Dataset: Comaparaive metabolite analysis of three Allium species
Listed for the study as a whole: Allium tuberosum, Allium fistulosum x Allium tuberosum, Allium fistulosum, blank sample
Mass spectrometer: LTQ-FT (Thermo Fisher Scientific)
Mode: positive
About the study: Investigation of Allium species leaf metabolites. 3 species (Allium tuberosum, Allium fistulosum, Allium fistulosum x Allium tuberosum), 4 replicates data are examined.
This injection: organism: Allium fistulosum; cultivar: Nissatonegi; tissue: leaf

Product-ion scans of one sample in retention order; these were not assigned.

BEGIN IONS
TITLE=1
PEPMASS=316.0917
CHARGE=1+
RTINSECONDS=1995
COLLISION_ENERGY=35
298.2775 100
280.2879 39
262.2597 16
212.1746 7
273.1517 5
242.2483 5
261.0143 5
275.0258 4
254.1407 3
296.8299 3
END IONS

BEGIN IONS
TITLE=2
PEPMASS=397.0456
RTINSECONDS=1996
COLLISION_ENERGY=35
365.2699 100
382.0241 70
285.1234 62
381.0080 59
379.2258 48
383.0070 37
369.0922 30
340.9381 21
380.3720 20
194.9409 19
313.1133 18
378.0416 18
350.9836 18
236.0612 16
350.1200 14
309.1861 13
355.2804 11
144.9450 11
176.9923 10
324.9060 10
370.1165 9
368.3694 9
389.1240 8
394.8723 8
284.1227 8
340.1979 7
306.8336 7
356.0328 6
END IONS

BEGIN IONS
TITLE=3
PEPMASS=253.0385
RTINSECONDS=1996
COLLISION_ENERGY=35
235.0090 100
212.0522 60
243.8066 32
225.1026 28
237.0030 27
197.2077 24
151.1926 23
211.0276 19
179.0332 14
181.1305 14
245.8829 13
171.1004 12
238.0448 11
195.2050 10
182.9751 10
131.0978 9
155.1131 9
245.2608 9
169.0658 8
113.0066 8
209.2002 7
199.1874 6
162.9778 6
189.2065 6
110.9823 6
182.1232 5
229.7959 5
175.1792 5
END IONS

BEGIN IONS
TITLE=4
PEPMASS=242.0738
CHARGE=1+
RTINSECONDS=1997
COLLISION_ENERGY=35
224.1863 100
200.9824 98
199.0140 83
204.0788 82
213.9755 69
222.8947 34
202.9857 32
201.9220 30
184.0971 30
181.8093 26
168.8476 26
230.8893 21
157.1618 20
196.0522 20
213.2193 20
143.9850 19
140.0271 17
221.0930 16
185.1987 15
176.0542 15
133.9541 14
109.1270 14
88.1033 13
84.9870 12
176.8293 11
194.1140 10
174.9397 9
84.0980 6
END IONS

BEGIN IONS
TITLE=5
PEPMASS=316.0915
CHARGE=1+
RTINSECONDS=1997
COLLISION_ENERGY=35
298.3194 100
280.2981 49
250.2413 25
262.2024 19
242.2367 7
260.9469 5
116.1487 3
END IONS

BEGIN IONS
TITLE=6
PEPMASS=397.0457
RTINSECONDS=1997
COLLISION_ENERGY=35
365.3788 100
381.9376 100
380.9184 86
284.9410 46
378.4275 45
341.2182 40
313.0337 38
379.3289 36
307.0387 27
194.9552 26
383.0800 23
368.8683 21
327.0515 18
314.0219 15
332.8257 15
364.7138 15
351.1086 15
353.0924 13
370.0151 12
336.9864 12
309.1483 12
368.2046 10
339.0671 9
355.0305 8
355.8868 8
154.9269 7
267.2722 7
350.1986 7
END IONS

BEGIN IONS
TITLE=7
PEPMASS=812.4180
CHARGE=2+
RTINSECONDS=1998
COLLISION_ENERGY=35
737.4730 100
736.7611 42
681.0141 39
788.9939 28
680.2809 28
1166.5225 16
1165.5403 11
802.7089 11
667.0190 11
723.5480 7
722.9212 7
666.2062 6
794.3574 6
1067.5165 6
1222.7247 6
1223.6130 6
1066.5134 5
1167.5647 4
1164.5090 4
793.7504 4
728.1470 4
738.4781 4
724.1782 4
729.0516 3
END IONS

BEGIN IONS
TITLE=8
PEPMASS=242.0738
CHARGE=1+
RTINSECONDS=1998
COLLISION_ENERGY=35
200.9878 100
224.2313 53
214.0433 43
229.7362 36
208.0477 34
194.2302 30
199.7610 29
202.1280 29
204.0089 27
221.9452 26
178.1739 24
157.1004 22
205.9959 19
154.1585 16
116.1452 15
186.0793 14
168.2027 13
233.8339 12
166.1516 11
218.9341 10
211.0222 10
195.9865 9
138.8511 9
198.0620 8
91.0161 8
213.1503 8
215.0361 6
184.9948 6
END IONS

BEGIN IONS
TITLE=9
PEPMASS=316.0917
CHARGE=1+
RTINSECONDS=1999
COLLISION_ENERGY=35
298.2910 100
280.3006 48
250.3080 27
262.3116 19
238.2232 6
297.2585 5
261.1300 4
272.9713 3
END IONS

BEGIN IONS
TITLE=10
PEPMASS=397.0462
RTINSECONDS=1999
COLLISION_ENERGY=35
284.9131 100
381.8968 99
379.2890 87
380.8587 84
365.2826 82
236.1258 47
195.0624 44
378.3785 42
313.1169 41
351.1559 28
382.9196 26
337.3387 24
369.2395 22
333.2214 21
314.1174 20
145.0590 19
340.8308 18
177.1049 18
215.2388 18
297.1494 17
307.0905 16
367.2757 15
113.1063 15
255.1499 13
224.0999 12
192.0599 11
387.2180 11
227.2104 10
END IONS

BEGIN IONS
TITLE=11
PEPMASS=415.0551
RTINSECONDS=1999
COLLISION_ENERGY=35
327.0904 100
399.0204 54
326.0973 33
396.3116 32
397.1386 23
325.1152 21
368.9042 12
368.0695 11
332.2879 8
342.9384 7
371.3148 6
333.3472 6
308.9854 5
398.1997 5
345.0344 5
357.0833 5
310.7492 5
309.8762 5
254.2755 5
340.9523 5
386.9330 4
400.0552 4
373.2401 4
379.2774 4
344.2307 4
251.3036 3
313.2562 3
378.2658 3
END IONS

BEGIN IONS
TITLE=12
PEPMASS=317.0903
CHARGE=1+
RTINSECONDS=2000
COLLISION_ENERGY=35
298.3306 100
280.2542 57
262.2092 18
242.2319 12
281.1376 10
263.2792 5
238.2693 5
261.0844 4
116.1506 3
243.2209 3
END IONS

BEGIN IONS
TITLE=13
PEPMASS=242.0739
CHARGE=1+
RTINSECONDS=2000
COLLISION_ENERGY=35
223.8073 100
204.1473 76
168.1472 48
201.0990 43
213.0858 36
196.0282 29
198.2106 29
156.0887 20
171.9829 16
95.0871 15
209.0724 12
166.1696 11
202.1223 9
208.0107 9
235.2439 8
88.1139 6
173.0968 5
168.9117 4
96.9968 4
153.1555 3
174.0757 3
END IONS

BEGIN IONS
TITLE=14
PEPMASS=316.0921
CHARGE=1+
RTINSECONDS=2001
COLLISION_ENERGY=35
298.2593 100
280.3364 71
297.1780 11
279.0551 5
273.0004 5
261.0903 4
270.2397 4
END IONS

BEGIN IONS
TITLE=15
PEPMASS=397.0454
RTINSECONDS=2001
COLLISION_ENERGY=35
365.4436 100
382.0210 96
380.9588 75
284.9921 57
364.8044 45
313.0185 37
379.2784 36
195.0087 35
369.1445 35
236.0544 31
174.1587 30
388.7898 22
382.9153 21
337.2949 20
176.9264 20
340.8214 17
353.0114 17
306.9432 16
351.0372 16
370.9304 15
355.1943 14
377.2762 13
296.9316 12
113.1425 12
368.0533 10
350.2773 10
224.1018 9
200.0870 8
END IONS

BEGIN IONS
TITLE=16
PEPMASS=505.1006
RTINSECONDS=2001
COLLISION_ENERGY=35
472.9990 100
489.0038 61
487.0606 42
283.0789 5
END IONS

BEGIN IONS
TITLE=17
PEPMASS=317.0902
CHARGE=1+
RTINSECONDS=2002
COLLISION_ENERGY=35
298.3149 100
280.2657 44
250.2562 24
299.3501 22
262.2550 20
281.2814 12
242.1803 9
252.9863 6
261.0997 5
271.0670 5
301.1151 5
273.1882 3
END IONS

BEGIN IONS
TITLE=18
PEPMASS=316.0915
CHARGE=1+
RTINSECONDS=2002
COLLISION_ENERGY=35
298.2493 100
250.2293 37
280.3275 35
260.9604 20
262.3266 18
274.9029 11
306.7334 11
300.2870 9
297.3614 8
252.3051 7
272.9879 7
177.1387 7
269.9217 6
254.1781 6
161.0468 5
197.1577 5
299.0913 4
301.2699 4
275.9604 4
267.1593 4
251.2165 4
215.0638 4
133.1572 3
293.1502 3
174.2060 3
END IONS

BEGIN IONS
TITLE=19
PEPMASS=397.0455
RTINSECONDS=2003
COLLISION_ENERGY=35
365.2502 100
381.9183 97
381.0633 94
285.0174 90
379.3039 46
194.9693 44
378.3753 40
369.2533 35
341.1396 34
236.2135 31
312.9727 29
383.0268 24
177.0538 23
174.1284 23
352.9895 19
145.0907 16
295.1413 16
355.1948 14
339.2466 13
377.1987 11
350.2619 10
314.0250 10
337.1821 9
113.0873 9
351.1880 9
391.0420 8
338.2646 8
376.1919 8
END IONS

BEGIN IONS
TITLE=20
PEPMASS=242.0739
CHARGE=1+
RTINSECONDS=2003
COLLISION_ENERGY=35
203.9689 100
201.0018 73
214.1956 66
224.2284 54
185.0102 44
196.0530 27
200.0928 25
186.0119 24
213.2111 21
219.1205 21
177.9539 20
179.1748 19
202.1504 18
194.1362 16
223.1741 16
225.0021 16
197.9952 15
199.0807 14
88.1171 13
131.1378 12
227.1096 12
177.1904 12
206.0174 11
79.0941 8
116.1589 8
181.1988 8
168.9472 7
226.0748 7
END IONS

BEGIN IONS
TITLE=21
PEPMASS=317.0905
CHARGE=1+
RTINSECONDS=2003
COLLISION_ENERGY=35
298.2552 100
280.1932 29
299.3205 26
271.2382 12
309.1260 11
260.9761 11
272.9072 8
281.1380 7
238.1774 6
303.7762 5
251.2924 4
289.1727 4
253.0084 4
310.1388 4
300.9053 3
273.8953 3
END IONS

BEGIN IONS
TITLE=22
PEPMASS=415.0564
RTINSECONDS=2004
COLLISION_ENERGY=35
327.1092 100
399.1025 40
397.2968 30
396.2212 30
368.8039 27
311.0654 20
374.3018 12
325.0710 12
378.1418 11
332.2193 11
326.1592 9
370.7099 8
352.0943 8
333.1933 6
254.1921 6
407.7756 6
350.8803 6
357.0816 5
346.8198 5
310.2244 5
328.0014 5
367.6643 4
341.1060 4
334.3682 4
342.9146 3
329.2260 3
183.9350 3
386.2067 3
END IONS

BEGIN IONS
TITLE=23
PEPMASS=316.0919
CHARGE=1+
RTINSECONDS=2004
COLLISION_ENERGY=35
298.2106 100
280.2570 41
273.1666 16
261.0266 16
293.0944 15
279.2962 11
242.2531 11
250.2107 10
274.8939 10
287.2767 8
238.2417 7
251.1366 7
288.1396 7
262.2468 7
296.0342 7
252.2116 5
255.7154 4
297.1876 4
232.0534 4
161.0056 3
272.2079 3
148.1194 3
114.0743 3
END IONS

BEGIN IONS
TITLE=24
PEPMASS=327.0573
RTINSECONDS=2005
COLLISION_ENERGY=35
179.0427 100
236.8215 95
281.1495 86
283.9735 52
309.2508 35
270.1199 35
269.1849 31
283.0272 31
113.1145 28
308.2833 26
311.1487 23
250.9540 15
233.0790 13
117.1116 11
215.0120 9
119.0802 8
313.0471 8
317.6811 8
285.0105 8
236.0737 7
163.1216 7
266.2652 6
318.3311 6
146.9720 6
252.8437 6
175.1707 6
227.1543 6
285.8730 6
END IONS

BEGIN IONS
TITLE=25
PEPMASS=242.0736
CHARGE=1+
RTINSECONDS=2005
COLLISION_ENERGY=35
204.1228 100
200.9111 99
224.2060 86
196.2013 52
198.0594 50
197.0888 43
171.1380 39
206.0803 33
186.2233 26
88.0395 25
219.1359 24
199.0141 23
225.0806 19
221.0143 17
212.8361 15
93.0920 14
143.0097 14
81.0125 14
210.1665 14
182.1233 13
199.8816 13
179.8465 12
178.0799 10
213.7772 9
129.9491 9
193.9789 6
227.0615 6
142.1480 6
END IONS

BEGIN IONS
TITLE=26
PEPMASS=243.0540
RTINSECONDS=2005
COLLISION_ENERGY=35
235.1758 100
225.2104 98
201.9668 86
210.7958 79
222.0597 42
215.2074 18
212.0318 15
227.2228 11
171.0896 9
165.0479 9
236.1799 8
200.0786 7
217.9739 7
149.1332 6
197.2501 5
200.9411 5
208.0763 4
88.0855 4
234.1428 4
137.1009 4
147.1922 3
202.9287 3
END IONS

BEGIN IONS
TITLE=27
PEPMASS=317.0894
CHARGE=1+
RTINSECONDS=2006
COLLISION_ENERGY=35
298.2441 100
299.2827 21
242.3011 18
262.2444 6
271.1099 5
261.0115 4
250.2571 4
END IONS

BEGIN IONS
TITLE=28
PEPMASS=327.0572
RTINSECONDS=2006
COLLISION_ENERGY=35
178.9900 100
163.0920 19
113.1421 12
119.0669 11
309.2558 10
117.0949 8
281.1560 8
144.9584 7
251.0412 6
284.0712 4
270.3035 4
END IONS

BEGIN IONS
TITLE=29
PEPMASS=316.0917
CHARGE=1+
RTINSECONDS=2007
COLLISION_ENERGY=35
298.3209 100
280.2531 23
261.0401 10
279.1517 8
293.1441 7
250.2178 5
238.2542 5
252.2288 5
301.0296 3
274.7520 3
END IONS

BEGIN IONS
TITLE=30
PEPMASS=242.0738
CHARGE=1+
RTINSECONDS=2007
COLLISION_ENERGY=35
224.2222 100
201.0668 91
221.0900 54
206.2370 37
202.0329 35
204.0660 29
212.9649 26
219.1370 22
166.0740 16
147.1686 16
167.8819 15
185.0340 15
98.0884 15
205.0771 14
81.0606 11
157.1738 10
197.0982 9
221.8189 9
132.1621 6
214.1395 5
199.0307 5
129.0994 5
173.9767 4
88.1011 4
171.8975 4
149.9227 4
END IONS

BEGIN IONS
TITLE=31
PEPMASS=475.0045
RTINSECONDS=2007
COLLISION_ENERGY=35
214.9585 100
352.8448 81
320.7227 46
255.1499 35
387.0378 24
384.9391 24
385.9634 20
319.1520 16
429.1892 16
416.9457 15
428.3703 12
197.0333 10
169.0179 10
458.1382 9
242.8961 9
459.1087 9
153.0371 9
147.1121 8
400.7282 6
288.8372 6
382.3921 6
457.0363 6
416.3367 5
246.9022 5
456.0691 5
211.0363 4
368.6543 4
404.9052 4
END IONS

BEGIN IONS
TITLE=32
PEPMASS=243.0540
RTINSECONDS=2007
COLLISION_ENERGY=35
202.1242 100
225.0893 91
210.7834 57
235.0519 56
227.0039 22
215.0973 17
185.0148 16
187.1862 14
146.9700 13
169.0616 11
173.0172 10
161.2073 9
207.0937 9
170.9054 8
226.2592 8
219.2244 8
239.8379 7
215.9228 7
97.0779 7
203.1817 7
190.0112 6
137.0026 6
95.0234 6
149.1316 5
205.1378 5
231.1258 5
109.1139 4
170.1326 4
END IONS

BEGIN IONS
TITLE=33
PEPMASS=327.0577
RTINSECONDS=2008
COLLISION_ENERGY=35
178.9653 100
236.8179 96
236.1728 17
113.1210 15
163.0986 12
117.0593 10
281.0700 8
309.2657 7
119.0587 7
145.1130 5
284.0748 5
115.0802 4
147.1222 3
END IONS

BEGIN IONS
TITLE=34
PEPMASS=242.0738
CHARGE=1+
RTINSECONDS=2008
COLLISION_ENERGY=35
201.0445 100
211.7800 38
219.1727 27
204.0270 25
225.1832 24
220.7751 24
209.1332 23
205.9507 21
214.0895 20
155.9959 19
168.1794 17
148.9650 17
135.0914 14
154.1104 14
162.0969 14
205.0115 12
100.0427 11
199.1437 11
177.9590 11
164.2072 11
121.1617 10
233.0385 10
148.0839 9
166.9739 8
116.0225 7
179.0852 7
88.1024 6
157.0742 6
END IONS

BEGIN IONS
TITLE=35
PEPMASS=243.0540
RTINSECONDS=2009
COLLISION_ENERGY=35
235.0546 100
201.9250 61
225.0730 54
211.0543 34
222.0958 25
227.1257 18
199.1154 13
222.8134 12
169.0526 9
226.1027 9
219.7843 8
197.1264 8
165.1208 7
212.1883 7
185.1680 7
170.9432 5
205.0609 4
203.0741 3
END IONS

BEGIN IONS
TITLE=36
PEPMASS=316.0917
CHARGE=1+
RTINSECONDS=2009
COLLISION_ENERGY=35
298.2876 100
280.3275 18
250.2986 3
261.0810 3
END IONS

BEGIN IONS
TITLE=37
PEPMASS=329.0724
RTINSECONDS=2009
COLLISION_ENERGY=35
238.9596 100
310.3350 95
165.1151 64
236.7287 44
179.0246 43
181.0111 30
287.7477 27
311.2795 22
238.2995 18
283.1006 18
252.9651 18
292.2538 16
146.9974 13
119.1498 12
286.0319 12
284.9131 11
251.1536 9
113.1006 7
117.0172 6
319.7423 6
175.0436 5
279.2632 5
240.8593 4
163.0341 4
183.2076 3
313.6996 3
END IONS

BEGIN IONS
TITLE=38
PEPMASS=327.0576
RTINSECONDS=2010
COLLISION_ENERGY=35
281.1038 100
236.8865 65
270.2534 60
179.0027 58
284.0776 52
309.0704 39
308.0607 25
311.0162 24
283.0737 22
285.8058 22
251.1570 20
269.0489 18
162.9996 15
291.3048 9
236.1901 9
306.9590 8
233.2626 8
229.2292 7
226.9916 7
113.0983 7
267.2207 6
116.9791 6
297.1561 5
115.1015 5
174.8762 4
119.0523 4
152.9726 4
145.1697 3
END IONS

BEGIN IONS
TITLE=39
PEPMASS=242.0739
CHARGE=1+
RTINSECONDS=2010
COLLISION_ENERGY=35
224.2068 100
221.1710 47
201.0549 29
178.1593 29
205.9903 24
214.0446 23
218.9957 22
184.0744 20
185.1732 19
221.8578 19
166.1798 17
203.9652 17
186.1357 13
130.0500 12
207.9552 11
219.8860 10
209.0984 9
175.2093 8
94.9368 7
225.0435 7
210.1074 7
168.0150 6
176.1191 5
180.1064 4
END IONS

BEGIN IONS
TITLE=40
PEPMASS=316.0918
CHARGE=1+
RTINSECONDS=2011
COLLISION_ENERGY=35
298.3033 100
280.2540 24
250.2507 5
END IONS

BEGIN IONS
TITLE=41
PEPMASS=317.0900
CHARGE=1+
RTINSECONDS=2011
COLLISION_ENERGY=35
298.3205 100
280.2884 22
212.2551 18
299.3474 17
281.3380 4
242.2361 3
END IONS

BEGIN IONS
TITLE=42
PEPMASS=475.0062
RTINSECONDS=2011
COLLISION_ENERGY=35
215.1072 100
352.9551 71
320.6687 41
255.0959 39
384.8992 30
429.0641 30
416.8462 20
168.9151 19
386.9501 16
319.0294 16
197.1505 11
428.1434 11
153.1150 10
459.1096 10
288.8224 10
386.0932 9
147.0567 8
458.2321 7
457.2304 7
456.0907 6
243.1009 6
233.0966 6
211.0478 5
399.2140 4
247.0064 4
404.7702 3
260.8274 3
END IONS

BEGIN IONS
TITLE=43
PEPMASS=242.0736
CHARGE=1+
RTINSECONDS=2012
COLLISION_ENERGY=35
204.1058 100
201.0189 96
214.0418 69
206.9621 51
185.2008 38
219.1886 20
182.0927 19
212.1851 19
213.1232 18
208.8028 17
148.0690 16
176.9850 15
116.1437 14
211.2176 13
175.9024 12
171.2149 12
166.0007 11
167.1755 10
207.8081 10
150.1033 9
223.2608 9
164.0951 8
196.0876 8
152.0684 7
159.0229 7
205.9904 7
187.0970 7
205.0688 6
END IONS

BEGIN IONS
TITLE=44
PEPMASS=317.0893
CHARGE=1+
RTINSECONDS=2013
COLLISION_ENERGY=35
298.3494 100
280.2890 20
299.3281 15
212.2599 15
250.2423 5
262.3292 4
END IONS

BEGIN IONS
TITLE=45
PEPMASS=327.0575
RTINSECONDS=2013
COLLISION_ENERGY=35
284.0858 100
310.9919 99
270.2508 95
281.0935 95
269.0493 81
309.2447 81
283.0000 65
308.2988 52
236.9225 46
179.0287 39
251.0164 27
318.6808 25
254.8096 23
129.1579 18
229.2214 17
214.9178 16
227.9797 14
233.1533 12
162.9929 11
302.0982 10
213.1808 10
116.9641 9
153.1241 9
285.9177 9
271.0752 9
285.0592 8
145.1854 8
171.1766 8
END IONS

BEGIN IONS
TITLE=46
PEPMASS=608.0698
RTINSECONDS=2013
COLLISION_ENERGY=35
395.1987 100
590.0341 30
396.2098 25
441.9500 20
363.1823 9
592.0330 9
427.1644 5
576.0236 5
367.9597 4
END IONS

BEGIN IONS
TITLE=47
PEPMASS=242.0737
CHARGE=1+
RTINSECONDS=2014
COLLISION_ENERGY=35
224.2250 100
201.1292 67
203.9735 62
214.0690 44
200.1338 34
140.9423 33
196.0517 32
204.7754 29
209.0577 28
168.0671 27
109.1507 25
233.2816 24
213.0987 24
219.2380 24
181.1319 23
210.1983 19
183.9024 19
163.9932 17
170.0347 17
215.0952 17
186.2413 16
166.1429 12
226.9638 12
177.1501 11
157.1877 11
198.8139 11
206.2022 10
194.0419 10
END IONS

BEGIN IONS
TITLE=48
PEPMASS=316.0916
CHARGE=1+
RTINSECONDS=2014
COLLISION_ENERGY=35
298.3281 100
280.3310 23
242.1958 7
250.2784 3
END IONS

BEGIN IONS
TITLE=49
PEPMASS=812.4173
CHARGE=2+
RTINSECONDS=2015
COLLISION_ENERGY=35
737.1701 100
680.8900 35
738.0090 32
789.0897 23
680.1828 19
1166.5613 17
681.5641 15
723.6566 13
667.0211 11
802.7762 10
1165.5735 10
794.6815 7
1223.6243 5
1067.4193 5
1167.5455 5
729.0613 5
793.8253 5
666.2032 5
1164.5859 5
1222.6555 4
722.8306 3
1066.4723 3
END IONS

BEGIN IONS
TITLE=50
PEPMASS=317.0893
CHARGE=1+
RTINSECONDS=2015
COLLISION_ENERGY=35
298.2905 100
280.2557 27
212.2289 14
250.2690 5
281.3300 4
END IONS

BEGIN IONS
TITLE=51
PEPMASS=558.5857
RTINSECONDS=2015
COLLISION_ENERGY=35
471.6984 100
462.4869 80
546.9570 28
503.4030 17
461.8203 11
509.5452 7
456.2932 7
537.4465 5
543.1833 5
457.0832 3
END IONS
